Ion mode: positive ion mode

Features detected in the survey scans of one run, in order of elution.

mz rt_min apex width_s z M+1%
154.964 0.04 9.1e0 3 - -
111.979 0.08 1.1e1 2 - -
182.984 0.09 1.6e1 5 - -
149.957 0.10 7.1e0 3 - -
156.968 0.11 7.1e0 4 - -
102.016 0.14 1.0e1 3 - -
118.949 0.16 1.2e1 4 - -
106.989 0.16 7.1e0 4 - -
130.967 0.18 5.1e1 37 - -
139.965 0.20 1.0e1 7 - -
107.955 0.20 7.1e0 4 - -
115.966 0.21 9.5e0 5 - -
130.005 0.21 8.7e0 6 - -
241.879 0.22 1.0e1 4 - -
182.960 0.23 8.4e0 5 - -
143.962 0.24 2.5e1 5 - -
157.999 0.24 1.6e1 7 - -
114.968 0.25 1.2e1 5 - -
113.964 0.25 5.1e1 17 - -
135.946 0.25 1.2e1 7 - -
146.942 0.26 7.1e0 4 - -
139.024 0.27 9.1e0 4 - -
186.952 0.28 2.3e1 5 - -
195.912 0.28 1.2e1 4 - -
241.888 0.29 1.4e1 5 - -
102.012 0.29 1.3e1 4 - -
118.944 0.30 1.3e1 5 - -
303.891 0.30 7.1e0 4 - -
158.006 0.34 1.7e1 9 - -
145.934 0.37 3.1e1 5 - -
236.944 0.37 8.1e0 6 - -
186.957 0.38 2.5e1 10 - -
125.980 0.38 6.1e0 3 - -
143.957 0.39 2.4e1 7 - -
159.964 0.40 9.1e0 6 - -
143.962 0.43 2.6e1 13 - -
130.008 0.46 6.1e0 4 - -
223.056 0.46 7.1e0 3 - -
102.014 0.49 1.2e1 7 - -
118.943 0.52 1.6e1 6 - -
